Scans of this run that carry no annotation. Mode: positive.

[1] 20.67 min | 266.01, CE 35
- 30-100%: 249.03

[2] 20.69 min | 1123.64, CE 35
- 30-100%: 1065.63; 1066.59
- 5-30%: 994.58; 1067.64; 1105.63; 1106.69
- 0-5%: 1107.71

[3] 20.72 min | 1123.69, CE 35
- 30-100%: 1065.62; 1066.66
- 5-30%: 994.61; 1067.71; 1105.62; 1106.64; 1107.80
- 0-5%: 995.60; 1095.56

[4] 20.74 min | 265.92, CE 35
- 30-100%: 249.07

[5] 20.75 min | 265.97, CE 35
- 30-100%: 249.06

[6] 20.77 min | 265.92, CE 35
- 30-100%: 249.07

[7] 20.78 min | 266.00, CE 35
- 30-100%: 249.00

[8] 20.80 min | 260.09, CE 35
- 30-100%: 97.97; 242.13
- 5-30%: 99.10
- 0-5%: 243.12

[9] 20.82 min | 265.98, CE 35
- 30-100%: 249.07

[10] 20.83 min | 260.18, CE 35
- 30-100%: 98.02; 242.11
- 5-30%: 99.02; 243.12

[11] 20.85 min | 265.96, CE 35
- 30-100%: 249.05

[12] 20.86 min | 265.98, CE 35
- 30-100%: 249.10

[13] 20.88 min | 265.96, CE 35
- 30-100%: 249.15

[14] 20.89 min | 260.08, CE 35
- 30-100%: 97.99; 242.12
- 5-30%: 99.10; 243.08

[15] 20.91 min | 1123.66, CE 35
- 30-100%: 1065.64; 1066.64
- 5-30%: 994.64; 995.68; 1067.76; 1105.68; 1106.71; 1107.77

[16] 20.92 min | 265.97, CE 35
- 30-100%: 249.05

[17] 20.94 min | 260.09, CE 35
- 30-100%: 98.01; 242.16
- 5-30%: 99.06; 243.25

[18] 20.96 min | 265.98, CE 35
- 30-100%: 249.08

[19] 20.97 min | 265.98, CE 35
- 30-100%: 249.01

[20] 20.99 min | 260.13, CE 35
- 30-100%: 98.01; 242.09
- 5-30%: 99.03

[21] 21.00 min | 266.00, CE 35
- 30-100%: 249.02

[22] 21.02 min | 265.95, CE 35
- 30-100%: 249.08

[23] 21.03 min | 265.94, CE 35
- 30-100%: 249.07

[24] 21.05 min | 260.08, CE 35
- 30-100%: 97.99; 242.12
- 0-5%: 99.09

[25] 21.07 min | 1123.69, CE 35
- 30-100%: 1065.65; 1066.64
- 5-30%: 994.57; 1067.65; 1105.62; 1106.70
- 0-5%: 995.59; 1107.67

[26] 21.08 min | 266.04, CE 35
- 30-100%: 249.03

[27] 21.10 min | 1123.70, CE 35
- 30-100%: 1065.67; 1066.70
- 5-30%: 994.60; 1067.73; 1105.67; 1106.70; 1107.82

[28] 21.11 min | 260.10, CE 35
- 30-100%: 97.99; 242.16
- 5-30%: 243.14
- 0-5%: 99.06

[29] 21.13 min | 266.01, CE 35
- 30-100%: 249.04

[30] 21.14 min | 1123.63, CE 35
- 30-100%: 1065.59; 1066.61
- 5-30%: 994.53; 1067.67; 1105.61; 1106.64
- 0-5%: 1095.59; 1107.79

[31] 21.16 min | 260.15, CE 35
- 30-100%: 98.01; 242.10
- 5-30%: 99.10
- 0-5%: 243.16

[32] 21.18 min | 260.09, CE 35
- 30-100%: 98.02; 242.10
- 5-30%: 99.13

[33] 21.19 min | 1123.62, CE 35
- 30-100%: 1065.66; 1066.62
- 5-30%: 994.57; 1067.61; 1105.67; 1106.67
- 0-5%: 995.58; 1107.69

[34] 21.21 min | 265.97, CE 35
- 30-100%: 249.16

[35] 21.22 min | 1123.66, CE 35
- 30-100%: 1065.63; 1066.60
- 5-30%: 994.62; 1067.67; 1095.60; 1105.62; 1106.63; 1107.77
- 0-5%: 995.68

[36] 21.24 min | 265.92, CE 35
- 30-100%: 249.13

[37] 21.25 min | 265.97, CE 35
- 30-100%: 249.06

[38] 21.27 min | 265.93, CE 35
- 30-100%: 249.11

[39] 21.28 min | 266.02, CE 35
- 30-100%: 249.00

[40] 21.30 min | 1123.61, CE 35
- 30-100%: 1065.65; 1066.63
- 5-30%: 994.60; 1067.63; 1105.64; 1106.66; 1107.80
- 0-5%: 995.57

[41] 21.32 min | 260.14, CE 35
- 30-100%: 98.02; 242.09
- 5-30%: 99.10
- 0-5%: 243.18

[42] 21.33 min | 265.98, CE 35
- 30-100%: 249.08

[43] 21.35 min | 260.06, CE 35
- 30-100%: 98.07; 242.13
- 0-5%: 98.99; 243.22

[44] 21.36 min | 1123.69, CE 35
- 30-100%: 1065.67; 1066.65
- 5-30%: 994.55; 1067.62; 1105.68; 1106.69; 1107.76

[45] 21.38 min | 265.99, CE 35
- 30-100%: 249.06

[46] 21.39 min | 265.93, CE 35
- 30-100%: 249.06

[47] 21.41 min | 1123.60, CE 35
- 30-100%: 1065.60; 1066.60
- 5-30%: 994.55; 1067.74; 1105.64; 1106.65
- 0-5%: 995.50; 1107.72

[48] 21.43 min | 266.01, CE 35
- 30-100%: 249.14

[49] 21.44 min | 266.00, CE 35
- 30-100%: 249.04

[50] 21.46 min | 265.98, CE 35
- 30-100%: 249.05

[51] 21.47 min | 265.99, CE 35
- 30-100%: 249.10

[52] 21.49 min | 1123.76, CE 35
- 30-100%: 1065.60; 1066.61
- 5-30%: 994.55; 1067.72; 1105.63; 1106.70; 1107.67
- 0-5%: 995.60; 1037.63; 1095.64

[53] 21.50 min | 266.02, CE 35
- 30-100%: 249.07

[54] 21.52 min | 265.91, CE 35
- 30-100%: 249.12

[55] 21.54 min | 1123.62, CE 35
- 30-100%: 1065.64; 1066.63
- 5-30%: 994.56; 1067.62; 1095.76; 1105.66; 1106.68
- 0-5%: 1107.77

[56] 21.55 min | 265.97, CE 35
- 30-100%: 249.02

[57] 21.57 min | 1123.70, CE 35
- 30-100%: 1065.65; 1066.63
- 5-30%: 994.59; 1067.72; 1105.67; 1106.68; 1107.64
- 0-5%: 995.56

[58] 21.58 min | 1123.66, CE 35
- 30-100%: 1065.64; 1066.67
- 5-30%: 994.56; 1067.71; 1105.63; 1106.65
- 0-5%: 995.62

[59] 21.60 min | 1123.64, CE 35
- 30-100%: 1065.62; 1066.64
- 5-30%: 994.71; 1067.73; 1105.64; 1106.67
- 0-5%: 995.58; 1107.79

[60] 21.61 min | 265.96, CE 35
- 30-100%: 249.02

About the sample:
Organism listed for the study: Lotus japonicus
Instrument: LTQ-FT (Thermo Fisher Scientific)
This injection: tissue: leaf; organism: Lotus japonicus; ecotype: B-129
Study: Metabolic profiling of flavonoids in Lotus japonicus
